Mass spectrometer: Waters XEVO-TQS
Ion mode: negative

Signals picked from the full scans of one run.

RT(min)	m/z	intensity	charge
2.20	401.843	2.3e6	-
2.20	401.779	1.9e6	-
2.24	132.966	9.4e6	-
2.24	402.099	3.4e6	-
2.24	135.271	3.3e6	-
2.24	132.326	3.2e6	-
2.24	94.872	2.7e6	-
2.24	401.907	2.4e6	-
2.28	402.227	2.3e6	-
2.28	402.355	1.7e6	-
2.28	429.625	1.6e6	-
2.33	402.483	2.8e6	-
2.33	430.009	2.7e6	-
2.37	164.465	4.6e6	-
2.37	164.529	3.4e6	-
2.37	252.813	2.3e6	-
2.42	221.764	7.7e6	-
2.42	221.892	6.7e6	-
2.42	221.572	6.0e6	-
2.46	255.566	1.0e7	-
2.46	197.244	9.9e6	-
2.46	199.293	9.5e6	-
2.46	200.125	8.0e6	-
2.46	125.476	7.5e6	-
2.46	201.726	5.1e6	-
2.46	212.225	5.0e6	-
2.46	150.701	4.7e6	-
2.46	182.840	4.6e6	-
2.46	201.854	4.5e6	-
2.46	197.180	4.3e6	-
2.46	225.989	3.9e6	-
2.46	201.406	2.8e6	-
2.50	199.421	1.0e7	-
2.50	200.061	1.0e7	-
2.50	195.260	9.5e6	-
2.50	178.934	9.4e6	-
2.50	179.126	9.2e6	-
2.50	196.156	8.7e6	-
2.50	255.630	8.6e6	-
2.50	199.357	8.6e6	-
2.50	255.822	7.3e6	-
2.50	150.829	5.7e6	-
2.50	255.694	5.7e6	-
2.50	151.085	5.6e6	-
2.50	256.014	5.5e6	-
2.50	257.743	4.8e6	-
2.50	225.413	4.0e6	-
2.50	199.229	4.0e6	-
2.50	151.277	3.9e6	-
2.50	257.359	3.4e6	-
2.50	325.985	2.2e6	-
2.50	179.511	2.1e6	-
2.55	125.604	1.0e7	-
2.55	223.493	7.6e6	-
2.55	123.363	7.0e6	-
2.55	223.365	6.5e6	-
2.55	221.956	5.6e6	-
2.55	255.758	5.5e6	-
2.55	222.020	5.1e6	-
2.55	221.828	5.0e6	-
2.55	255.886	4.9e6	-
2.55	221.636	4.4e6	-
2.55	255.950	4.2e6	-
2.55	225.797	4.0e6	-
2.55	223.301	4.0e6	-
2.55	222.084	3.5e6	-
2.55	123.299	2.4e6	-
2.59	123.555	1.0e7	-
2.59	223.877	1.0e7	-
2.59	125.732	1.0e7	-
2.59	223.749	1.0e7	-
2.59	126.180	9.5e6	-
2.59	179.254	8.7e6	-
2.59	223.685	8.7e6	-
2.59	123.427	8.3e6	-
2.59	224.005	8.0e6	-
2.59	223.941	7.8e6	-
2.59	178.678	7.5e6	-
2.59	223.557	6.9e6	-
2.59	224.069	5.3e6	-
2.59	223.429	5.0e6	-
2.59	179.382	4.9e6	-
2.59	225.861	4.4e6	-
2.59	478.467	4.3e6	-
2.59	150.637	4.2e6	-
2.59	225.285	3.4e6	-
2.59	256.526	2.2e6	-
2.64	125.668	1.0e7	-
2.64	125.796	1.0e7	-
2.64	140.713	1.0e7	-
2.64	126.052	1.0e7	-
2.64	140.585	1.0e7	-
2.64	178.742	9.0e6	-
2.64	178.806	8.7e6	-
2.64	125.412	6.1e6	-
2.64	124.259	6.1e6	-
2.64	126.244	5.8e6	-
2.64	221.700	5.1e6	-
2.64	225.925	4.5e6	-
2.64	221.316	3.8e6	-
